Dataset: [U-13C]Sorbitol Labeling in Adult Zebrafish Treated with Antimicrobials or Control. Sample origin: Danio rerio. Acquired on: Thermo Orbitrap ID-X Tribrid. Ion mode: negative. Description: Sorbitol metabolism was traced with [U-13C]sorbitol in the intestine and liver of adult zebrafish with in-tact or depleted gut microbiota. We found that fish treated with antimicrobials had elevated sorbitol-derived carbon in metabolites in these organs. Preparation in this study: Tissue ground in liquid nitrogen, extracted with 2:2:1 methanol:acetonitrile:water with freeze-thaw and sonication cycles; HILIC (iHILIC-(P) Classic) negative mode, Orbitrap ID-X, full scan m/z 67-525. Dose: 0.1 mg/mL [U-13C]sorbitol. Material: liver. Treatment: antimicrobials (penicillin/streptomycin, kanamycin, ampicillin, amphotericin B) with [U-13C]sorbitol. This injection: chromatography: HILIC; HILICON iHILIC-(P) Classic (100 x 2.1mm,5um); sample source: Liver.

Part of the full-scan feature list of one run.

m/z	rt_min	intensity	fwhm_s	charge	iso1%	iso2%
114.020	9.18	3.4e3	4	-	-	-
121.031	9.21	6.3e3	24	-	-	-
116.036	9.21	2.7e3	2	-	-	-
82.041	9.22	6.7e3	51	-	-	-
88.004	9.22	3.1e3	5	-	-	-
74.025	9.23	9.1e3	8	-	-	-
143.107	9.23	4.5e3	64	-	-	-
99.020	9.24	3.9e3	5	-	-	-
156.998	9.25	4.5e3	24	-	-	-
118.993	9.26	1.4e4	32	-	-	-
195.051	9.26	4.4e3	9	-	-	-
288.120	9.26	3.1e3	9	-	-	-
101.061	9.26	2.7e3	2	-	-	-
157.123	9.27	1.9e4	60	-	-	-
78.959	9.27	1.3e4	13	-	-	-
401.130	9.27	4.7e3	9	-	-	-
239.039	9.27	3.5e3	37	-	-	-
189.013	9.27	3.3e3	9	-	-	-
119.037	9.28	1.5e4	56	-	-	-
141.019	9.28	1.4e4	8	-	-	-
146.969	9.28	3.4e3	13	-	-	-
161.045	9.29	6.7e3	19	-	-	-
121.031	9.29	4.0e3	4	-	-	-
116.928	9.29	4.0e3	52	-	-	-
112.999	9.30	8.7e3	47	-	-	-
341.109	9.30	7.0e3	9	-	-	-
110.985	9.32	8.9e3	9	-	-	-
151.043	9.32	3.9e3	33	-	-	-
103.040	9.33	3.0e4	66	1	4	-
130.087	9.33	2.1e4	44	-	-	-
80.975	9.33	2.7e3	11	-	-	-
173.423	9.36	3.0e3	16	-	-	-
199.170	9.36	2.8e3	16	-	-	-
75.009	9.37	1.1e4	61	-	-	-
101.024	9.38	1.3e4	19	-	-	-
112.052	9.38	1.2e4	62	-	-	-
135.045	9.38	3.2e3	21	-	-	-
100.004	9.38	3.1e3	17	-	-	-
104.036	9.39	4.1e3	4	-	-	-
120.038	9.40	2.0e4	2	-	-	-
125.900	9.41	5.0e4	6	-	-	-
94.981	9.41	4.9e4	7	-	-	-
114.936	9.41	2.8e4	12	-	-	-
83.025	9.41	2.2e4	41	-	-	-
119.947	9.41	8.0e3	14	-	-	-
88.004	9.41	6.2e3	24	-	-	-
143.071	9.41	3.6e3	109	-	-	-
127.001	9.41	3.1e3	11	-	-	-
76.970	9.41	2.8e3	7	-	-	-
113.989	9.42	3.4e3	64	-	-	-
109.041	9.42	2.7e3	7	-	-	-
121.029	9.43	7.6e3	41	-	-	-
122.025	9.43	3.2e3	40	-	-	-
99.020	9.44	3.2e3	4	-	-	-
92.025	9.44	3.0e3	41	-	-	-
127.015	9.45	7.3e3	63	-	-	-
217.003	9.46	4.2e4	79	-	-	-
87.009	9.46	1.1e4	53	-	-	-
121.039	9.46	3.8e3	67	-	-	-
171.102	9.46	3.6e3	43	-	-	-
73.030	9.47	4.0e4	69	-	-	-
147.946	9.47	9.0e3	72	-	-	-
110.025	9.47	2.7e3	7	-	-	-
119.032	9.47	2.7e3	6	-	-	-
131.082	9.48	5.9e3	8	-	-	-
181.009	9.48	2.7e3	28	-	-	-
117.019	9.49	2.5e4	14	-	-	-
223.020	9.49	3.6e3	37	-	-	-
174.088	9.50	1.5e4	7	-	-	-
146.025	9.50	5.2e3	34	-	-	-
156.998	9.50	3.3e3	9	-	-	-
118.993	9.51	1.3e4	31	-	-	-
99.007	9.51	2.9e3	5	-	-	-
286.060	9.52	3.7e3	9	-	-	-
113.989	9.52	2.7e3	6	-	-	-
85.029	9.53	2.9e3	9	-	-	-
96.970	9.54	1.8e4	48	-	-	-
215.032	9.54	4.4e3	7	-	-	-
179.056	9.55	3.3e4	6	-	-	-
98.967	9.55	2.6e3	16	-	-	-
239.077	9.56	4.5e4	7	1	4	1
242.051	9.56	3.7e3	7	-	-	-
78.959	9.56	3.4e3	4	-	-	-
240.080	9.56	3.2e3	7	1	17	-
141.020	9.57	1.1e4	14	-	-	-
299.026	9.57	7.2e3	8	-	-	-
74.025	9.57	2.7e3	27	-	-	-
125.900	9.58	4.1e4	6	1	2	-
123.989	9.58	6.5e3	12	-	-	-
136.863	9.58	2.7e3	6	-	-	-
114.936	9.59	2.6e4	8	-	-	-
88.004	9.59	3.7e3	6	-	-	-
272.007	9.59	2.9e3	8	-	-	-
87.009	9.60	1.0e4	25	-	-	-
296.051	9.60	7.5e3	10	1	11	-
76.970	9.60	5.5e3	7	-	-	-
89.026	9.60	3.4e3	7	-	-	-
99.020	9.60	3.1e3	9	-	-	-
74.025	9.60	2.7e3	4	-	-	-
115.040	9.61	9.4e3	27	-	-	-
109.041	9.61	5.7e3	23	-	-	-
94.981	9.62	6.9e4	22	-	-	-
159.066	9.62	3.8e3	38	-	-	-
159.030	9.63	6.6e3	12	-	-	-
78.959	9.63	6.5e3	15	-	-	-
121.031	9.63	4.9e3	18	-	-	-
214.053	9.63	3.7e3	9	-	-	-
117.019	9.64	7.7e4	11	1	2	-
120.039	9.64	2.0e4	5	1	9	-
143.035	9.64	6.3e3	66	-	-	-
87.045	9.65	3.3e3	10	-	-	-
76.970	9.65	3.1e3	7	-	-	-
128.010	9.66	3.5e3	61	-	-	-
156.998	9.67	3.0e3	8	-	-	-
125.900	9.69	3.2e4	4	-	-	-
171.066	9.69	2.6e3	46	-	-	-
99.006	9.70	8.0e3	52	-	-	-
129.056	9.70	7.3e3	84	-	-	-
135.030	9.70	6.1e3	21	-	-	-
428.059	9.70	5.2e3	10	-	-	-
82.041	9.70	3.5e3	5	-	-	-
404.014	9.70	2.7e3	9	-	-	-
158.046	9.71	2.8e4	7	-	-	-
146.046	9.71	2.5e4	7	-	-	-
283.264	9.71	8.7e3	74	-	-	-
368.038	9.71	3.9e3	8	-	-	-
431.033	9.71	3.4e3	9	-	-	-
156.998	9.71	3.1e3	6	-	-	-
162.982	9.73	4.6e4	86	-	-	-
157.123	9.73	1.7e4	87	-	-	-
141.013	9.74	4.4e3	4	-	-	-
109.041	9.74	3.4e3	6	-	-	-
141.020	9.76	1.5e4	24	-	-	-
121.032	9.76	3.6e3	5	-	-	-
136.863	9.76	2.9e3	7	-	-	-
143.991	9.77	4.6e3	10	-	-	-
101.061	9.77	3.8e3	5	-	-	-
89.026	9.78	3.0e3	14	-	-	-
116.973	9.78	2.6e3	11	-	-	-
156.991	9.79	2.9e4	49	-	-	-
270.101	9.79	6.5e3	68	-	-	-
196.938	9.79	3.1e3	30	-	-	-
99.020	9.80	5.6e3	25	-	-	-
116.035	9.80	3.5e3	60	-	-	-
99.008	9.81	4.9e3	3	-	-	-
173.424	9.81	3.0e3	27	-	-	-
68.996	9.82	4.8e4	66	-	-	-
174.992	9.82	4.6e3	61	-	-	-
141.012	9.82	3.6e3	6	-	-	-
191.019	9.82	3.5e3	19	-	-	-
110.025	9.82	3.2e3	16	-	-	-
286.060	9.83	8.3e3	10	-	-	-
173.423	9.83	3.0e3	8	-	-	-
147.030	9.85	2.5e4	31	-	-	-
201.025	9.85	8.3e3	71	-	-	-
116.072	9.86	1.2e4	80	1	4	-
116.934	9.86	1.1e4	35	-	-	-
202.079	9.86	7.6e3	67	-	-	-
121.031	9.86	4.5e3	19	1	14	-
106.041	9.86	3.7e3	7	-	-	-
350.041	9.86	3.3e3	8	-	-	-
76.970	9.86	3.1e3	10	-	-	-
161.046	9.86	2.8e3	5	-	-	-
328.059	9.87	2.3e4	7	1	11	-
129.019	9.87	4.0e3	37	-	-	-
391.054	9.88	3.4e3	7	-	-	-
125.900	9.89	7.9e4	15	-	-	-
114.936	9.89	4.0e4	9	-	-	-
324.093	9.89	7.2e3	7	1	12	-
134.894	9.90	4.7e3	10	-	-	-
111.020	9.91	4.1e3	5	-	-	-
231.025	9.91	3.0e3	3	-	-	-
306.086	9.92	4.6e3	8	-	-	-
151.043	9.92	3.0e3	6	-	-	-
88.041	9.94	4.2e3	8	-	-	-
101.061	9.94	3.9e3	3	-	-	-
112.052	9.96	6.0e3	8	-	-	-
146.026	9.96	5.6e3	4	-	-	-
96.970	9.96	3.6e3	3	-	-	-
475.112	9.96	3.0e3	6	-	-	-
209.041	9.97	4.7e3	7	-	-	-
99.007	9.97	3.1e3	10	-	-	-
242.080	9.98	3.4e4	8	1	5	-
168.043	9.98	1.6e4	7	-	-	-
324.095	9.98	2.9e3	4	-	-	-
146.058	9.98	2.8e3	11	-	-	-
146.102	9.98	2.8e3	5	-	-	-
270.104	9.98	2.8e3	5	-	-	-
103.059	9.98	2.6e3	4	-	-	-
173.424	9.99	3.0e3	11	-	-	-
329.112	9.99	2.8e3	7	-	-	-
146.042	10.00	1.9e4	2	-	-	-
662.103	10.00	1.1e4	10	1	24	-
168.028	10.01	2.0e4	13	-	-	-
115.041	10.02	3.5e3	7	-	-	-
315.082	10.04	2.8e4	11	1	10	-
101.025	10.04	3.6e3	8	-	-	-
228.049	10.05	1.3e4	15	1	5	-
293.099	10.05	6.8e3	9	-	-	-
87.009	10.05	4.7e3	9	-	-	-
147.043	10.07	6.8e3	11	-	-	-
75.009	10.08	4.1e3	4	-	-	-
231.025	10.08	4.0e3	4	-	-	-
337.063	10.09	8.9e3	13	1	15	-
136.863	10.09	2.8e3	4	-	-	-
129.020	10.10	2.8e3	11	-	-	-
243.011	10.12	3.9e3	5	-	-	-
359.045	10.12	3.0e3	9	-	-	-
248.975	10.13	3.3e3	6	-	-	-
231.023	10.14	9.8e3	8	-	-	-
267.072	10.15	2.3e4	10	-	-	-
141.014	10.16	4.6e3	8	-	-	-
151.043	10.16	3.7e3	13	-	-	-
78.959	10.16	3.5e3	11	-	-	-
99.007	10.16	2.7e3	4	-	-	-
112.999	10.17	6.8e3	4	-	-	-
181.038	10.17	6.1e3	7	-	-	-
177.040	10.17	4.0e3	14	-	-	-
124.041	10.17	2.8e3	5	-	-	-
250.031	10.18	7.0e3	8	-	-	-
173.424	10.19	3.0e3	11	-	-	-
158.046	10.20	2.8e3	7	-	-	-
101.061	10.21	5.2e3	13	-	-	-
143.991	10.21	3.1e3	7	-	-	-
68.996	10.22	3.6e4	4	-	-	-
120.038	10.22	1.7e4	7	-	-	-
96.970	10.22	5.2e3	5	-	-	-
121.031	10.22	5.0e3	8	-	-	-
301.065	10.22	2.9e3	5	-	-	-
82.041	10.23	3.2e3	5	-	-	-
116.928	10.23	3.1e3	10	-	-	-
156.998	10.23	2.6e3	5	-	-	-
98.025	10.24	3.1e4	10	-	-	-
121.039	10.24	3.7e3	28	-	-	-
101.024	10.25	1.5e4	53	-	-	-
99.008	10.25	3.7e3	7	-	-	-
127.015	10.26	3.2e3	4	-	-	-
180.031	10.28	2.6e3	10	-	-	-
154.012	10.29	6.0e3	10	-	-	-
115.004	10.30	2.4e4	7	1	3	-
156.998	10.30	2.6e3	4	-	-	-
287.050	10.31	1.6e4	7	1	10	-
214.033	10.31	9.7e3	10	-	-	-
309.031	10.31	5.8e3	10	-	-	-
442.070	10.31	2.9e3	7	-	-	-
243.011	10.31	2.7e3	5	-	-	-
133.027	10.32	3.0e3	9	-	-	-
101.061	10.32	2.6e3	4	-	-	-
217.008	10.34	1.6e4	10	1	7	-
114.019	10.34	8.2e3	8	-	-	-
134.894	10.35	5.1e3	58	-	-	-
331.014	10.35	4.3e3	10	-	-	-
236.017	10.35	4.2e3	11	-	-	-
132.036	10.35	3.4e3	9	-	-	-
116.036	10.37	2.9e3	7	-	-	-
236.015	10.38	8.1e3	13	-	-	-
109.041	10.39	3.2e3	7	-	-	-
114.936	10.40	2.3e4	3	-	-	-
98.025	10.40	3.7e3	4	-	-	-
114.020	10.40	3.5e3	5	-	-	-
135.045	10.40	3.2e3	55	-	-	-
99.020	10.40	2.9e3	5	-	-	-
136.863	10.40	2.6e3	14	-	-	-
125.900	10.42	3.4e4	5	-	-	-
74.025	10.42	2.6e3	15	-	-	-
114.936	10.43	2.5e4	3	-	-	-
141.019	10.43	2.0e4	10	-	-	-
664.118	10.43	4.1e3	7	1	26	-
106.042	10.43	3.4e3	5	-	-	-
134.865	10.44	4.6e3	44	-	-	-
563.183	10.45	4.8e3	8	1	23	-
101.061	10.46	4.3e3	8	-	-	-
76.970	10.46	3.2e3	5	-	-	-
141.012	10.47	3.7e3	5	-	-	-
256.236	10.48	3.9e3	39	-	-	-
114.936	10.49	2.2e4	5	-	-	-
116.035	10.49	3.6e3	17	-	-	-
167.997	10.50	1.3e4	7	-	-	-
116.072	10.50	1.2e4	54	-	-	-
76.970	10.50	3.6e3	12	-	-	-
103.040	10.51	2.5e4	19	-	-	-
120.038	10.51	2.2e4	3	-	-	-
101.025	10.51	3.1e3	4	-	-	-
83.025	10.52	2.1e4	2	-	-	-
87.009	10.52	1.1e4	41	-	-	-
75.009	10.52	5.4e3	4	-	-	-
156.998	10.53	2.8e3	8	-	-	-
281.248	10.53	2.7e3	12	-	-	-
68.996	10.55	4.6e4	51	-	-	-
118.993	10.55	1.5e4	42	-	-	-
145.050	10.56	9.8e3	31	-	-	-
181.009	10.56	6.1e3	30	-	-	-
114.936	10.57	2.7e4	21	-	-	-
248.975	10.57	4.4e3	11	-	-	-
196.940	10.57	3.2e3	12	-	-	-
156.991	10.58	2.6e4	36	-	-	-
286.973	10.58	3.6e3	23	-	-	-
146.969	10.58	2.8e3	15	-	-	-
75.009	10.60	9.7e3	33	-	-	-
143.991	10.60	8.8e3	28	-	-	-
174.992	10.60	4.2e3	44	-	-	-
125.900	10.61	4.4e4	14	-	-	-
217.003	10.61	3.4e4	44	-	-	-
204.970	10.61	5.7e3	28	-	-	-
134.866	10.61	4.6e3	31	-	-	-
179.046	10.61	4.0e3	40	-	-	-
151.043	10.61	3.9e3	38	-	-	-
147.946	10.62	1.2e4	62	-	-	-
116.973	10.63	2.9e3	14	-	-	-
146.025	10.64	5.0e3	41	-	-	-
113.000	10.65	4.0e3	5	-	-	-
247.048	10.65	3.9e3	10	-	-	-
127.001	10.65	3.4e3	54	-	-	-
110.025	10.65	2.8e3	41	-	-	-
121.029	10.66	6.1e3	44	-	-	-
94.981	10.67	5.0e4	45	-	-	-
141.020	10.67	2.3e4	16	-	-	-
121.032	10.67	3.8e3	4	-	-	-
173.424	10.67	2.9e3	5	-	-	-
130.087	10.68	2.2e4	54	-	-	-
243.009	10.68	8.9e3	43	-	-	-
167.035	10.68	5.2e3	8	-	-	-
278.941	10.68	3.3e3	28	-	-	-
101.061	10.68	2.9e3	6	-	-	-
202.079	10.69	6.1e3	59	-	-	-
141.013	10.70	8.5e3	3	-	-	-
119.032	10.70	3.3e3	4	-	-	-
78.959	10.71	9.1e3	8	-	-	-
116.972	10.71	4.2e3	15	-	-	-
173.423	10.72	3.1e3	16	-	-	-
142.020	10.73	6.5e4	58	-	-	-
83.025	10.73	2.3e4	33	-	-	-
196.938	10.74	4.8e3	32	-	-	-
95.025	10.74	3.6e3	15	-	-	-
270.942	10.74	3.5e3	26	-	-	-
174.986	10.75	2.7e3	24	-	-	-
125.900	10.76	3.8e4	8	-	-	-
129.056	10.77	6.7e3	45	-	-	-
119.947	10.77	3.6e3	26	-	-	-
125.900	10.78	3.2e4	2	-	-	-
141.020	10.78	2.5e4	12	1	2	-
223.020	10.78	8.9e3	39	-	-	-
323.029	10.78	4.5e3	10	-	-	-
146.969	10.78	2.7e3	15	-	-	-
193.035	10.79	3.2e3	27	-	-	-
99.006	10.80	2.6e4	38	-	-	-
204.972	10.80	2.8e3	13	-	-	-
286.975	10.80	2.7e3	12	-	-	-
73.030	10.81	6.3e4	12	-	-	-
124.041	10.81	3.6e3	9	-	-	-
125.900	10.82	3.7e4	3	1	2	-
121.031	10.82	5.4e3	43	-	-	-
99.020	10.82	3.6e3	4	-	-	-
246.981	10.83	4.9e3	27	-	-	-
82.041	10.84	4.5e3	6	-	-	-
101.061	10.84	3.3e3	5	-	-	-
156.946	10.85	9.4e3	38	-	-	-
122.025	10.85	2.9e3	33	-	-	-
173.423	10.86	3.0e3	19	-	-	-
136.863	10.86	2.7e3	24	-	-	-
73.030	10.87	6.8e4	11	-	-	-
120.038	10.87	2.0e4	7	1	6	-
99.008	10.88	5.9e3	13	1	9	-
114.936	10.89	2.1e4	9	-	-	-
241.059	10.91	4.5e3	8	-	-	-
110.025	10.91	3.1e3	10	-	-	-
141.013	10.92	4.6e3	5	-	-	-
75.009	10.93	6.5e3	15	-	-	-
116.929	10.93	3.3e3	12	-	-	-
125.900	10.94	3.4e4	5	-	-	-
124.041	10.94	3.9e3	5	-	-	-
326.000	10.94	3.4e3	9	-	-	-
241.061	10.94	2.8e3	3	-	-	-
156.998	10.94	2.8e3	5	-	-	-
96.970	10.95	7.5e4	3	-	-	-
304.018	10.95	3.9e3	9	1	27	-
88.004	10.95	2.6e3	17	-	-	-
222.015	10.96	1.3e4	8	-	-	-
304.019	10.96	3.6e3	6	1	29	-
103.040	10.97	2.6e4	16	-	-	-
131.035	10.97	1.2e4	36	-	-	-
119.037	10.98	1.2e4	31	-	-	-
116.928	10.98	4.1e3	24	-	-	-
125.900	10.99	3.4e4	2	-	-	-
87.045	11.00	2.7e3	13	-	-	-
168.991	11.01	3.4e4	7	1	2	-
119.037	11.03	9.7e3	16	-	-	-
243.011	11.03	4.5e3	8	-	-	-
154.063	11.03	3.6e3	5	-	-	-
175.044	11.04	3.9e3	8	1	19	-
114.019	11.04	3.4e3	15	-	-	-
121.032	11.04	2.8e3	9	-	-	-
156.947	11.05	3.7e3	11	-	-	-
82.041	11.05	3.3e3	8	-	-	-
159.965	11.07	6.0e3	15	-	-	-
141.013	11.07	4.5e3	4	-	-	-
118.993	11.07	3.9e3	12	-	-	-
237.988	11.07	3.5e3	7	-	-	-
173.424	11.07	3.0e3	9	-	-	-
140.918	11.08	1.3e4	8	-	-	-
